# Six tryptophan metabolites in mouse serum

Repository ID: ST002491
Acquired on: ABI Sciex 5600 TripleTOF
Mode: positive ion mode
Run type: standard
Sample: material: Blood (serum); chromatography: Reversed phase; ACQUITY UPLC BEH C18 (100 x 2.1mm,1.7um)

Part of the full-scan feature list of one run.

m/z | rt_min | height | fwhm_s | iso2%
371.3151 | 7.41 | 8.3e1 | 17 | -
299.1478 | 7.45 | 8.8e2 | 10 | -
135.0807 | 7.45 | 2.9e2 | 10 | -
387.2358 | 7.45 | 2.0e2 | 52 | -
343.1723 | 7.45 | 1.8e2 | 19 | -
333.1481 | 7.45 | 1.2e2 | 24 | -
143.1067 | 7.45 | 1.1e2 | 26 | -
211.0952 | 7.49 | 2.8e2 | 10 | -
306.1586 | 7.49 | 2.5e2 | 24 | -
55.0117 | 7.49 | 1.8e2 | 26 | -
357.1846 | 7.49 | 1.4e2 | 31 | -
432.2711 | 7.49 | 1.3e2 | 19 | -
125.9652 | 7.49 | 1.2e2 | 21 | -
59.0485 | 7.49 | 1.1e2 | 24 | -
141.0901 | 7.49 | 1.0e2 | 19 | -
329.1588 | 7.53 | 1.7e2 | 33 | -
229.1436 | 7.53 | 1.6e2 | 33 | -
199.0940 | 7.56 | 5.5e2 | 21 | -
445.1215 | 7.56 | 1.5e2 | 17 | -
285.2780 | 7.56 | 1.1e2 | 26 | -
376.1658 | 7.60 | 9.1e2 | 7 | -
260.0252 | 7.60 | 7.5e2 | 14 | -
261.1294 | 7.60 | 1.8e2 | 24 | -
311.1466 | 7.60 | 1.6e2 | 24 | -
297.1306 | 7.60 | 1.3e2 | 19 | -
239.1255 | 7.60 | 1.3e2 | 21 | -
140.9966 | 7.60 | 1.0e2 | 33 | -
387.1995 | 7.60 | 7.8e1 | 31 | -
330.1959 | 7.60 | 7.7e1 | 19 | -
146.0595 | 7.64 | 1.1e3 | 10 | -
285.1305 | 7.64 | 6.9e2 | 10 | -
140.0677 | 7.64 | 6.0e2 | 67 | -
371.1024 | 7.64 | 5.5e2 | 26 | -
142.9652 | 7.64 | 5.3e2 | 12 | -
163.1329 | 7.64 | 5.2e2 | 10 | -
315.1809 | 7.64 | 4.1e2 | 17 | -
171.0615 | 7.64 | 3.5e2 | 12 | -
85.9417 | 7.64 | 3.0e2 | 12 | -
279.0952 | 7.64 | 2.7e2 | 17 | -
255.1202 | 7.64 | 2.6e2 | 57 | -
